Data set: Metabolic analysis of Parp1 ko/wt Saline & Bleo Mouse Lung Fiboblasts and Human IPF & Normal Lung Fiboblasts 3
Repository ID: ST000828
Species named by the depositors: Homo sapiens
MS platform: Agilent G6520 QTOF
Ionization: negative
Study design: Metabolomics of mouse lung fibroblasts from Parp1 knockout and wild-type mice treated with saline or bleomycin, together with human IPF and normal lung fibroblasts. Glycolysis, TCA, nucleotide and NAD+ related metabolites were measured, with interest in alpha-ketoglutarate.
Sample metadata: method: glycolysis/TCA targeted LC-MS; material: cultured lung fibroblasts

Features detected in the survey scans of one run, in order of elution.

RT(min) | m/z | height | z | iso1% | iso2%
27.93 | 209.935 | 9.6e2 | - | - | -
27.94 | 263.052 | 9.2e2 | - | - | -
27.94 | 257.239 | 6.9e2 | - | - | -
27.96 | 882.022 | 6.5e2 | - | - | -
27.98 | 1177.238 | 5.9e2 | - | - | -
27.98 | 327.015 | 5.7e2 | - | - | -
27.99 | 171.136 | 1.2e3 | - | - | -
27.99 | 223.018 | 6.7e2 | - | - | -
28.01 | 312.903 | 8.5e2 | - | - | -
28.01 | 336.896 | 7.0e2 | - | - | -
28.03 | 983.999 | 1.4e3 | - | - | -
28.03 | 134.893 | 1.2e3 | - | - | -
28.03 | 487.287 | 8.2e2 | - | - | -
28.03 | 345.087 | 8.0e2 | - | - | -
28.04 | 192.069 | 5.7e2 | - | - | -
28.06 | 271.156 | 9.5e2 | - | - | -
28.06 | 339.028 | 6.4e2 | - | - | -
28.08 | 129.090 | 7.3e2 | - | - | -
28.08 | 433.296 | 5.8e2 | - | - | -
28.08 | 152.938 | 5.5e2 | - | - | -
28.09 | 233.923 | 8.7e2 | - | - | -
28.09 | 351.219 | 7.7e2 | - | - | -
28.11 | 259.918 | 6.0e2 | - | - | -
28.13 | 978.975 | 7.9e2 | - | - | -
28.13 | 1010.021 | 5.9e2 | - | - | -
28.14 | 116.971 | 1.1e3 | - | - | -
28.14 | 208.073 | 9.7e2 | - | - | -
28.14 | 156.945 | 7.6e2 | - | - | -
28.21 | 271.085 | 6.0e2 | - | - | -
28.23 | 423.090 | 7.6e2 | - | - | -
28.23 | 257.816 | 5.8e2 | - | - | -
28.23 | 236.181 | 5.8e2 | - | - | -
28.24 | 194.907 | 1.0e3 | - | - | -
28.24 | 339.028 | 9.6e2 | - | - | -
28.24 | 234.921 | 8.3e2 | - | - | -
28.26 | 227.200 | 1.3e3 | - | - | -
28.26 | 121.033 | 9.8e2 | - | - | -
28.26 | 325.016 | 8.2e2 | - | - | -
28.26 | 116.071 | 6.2e2 | - | - | -
28.28 | 194.904 | 1.1e3 | - | - | -
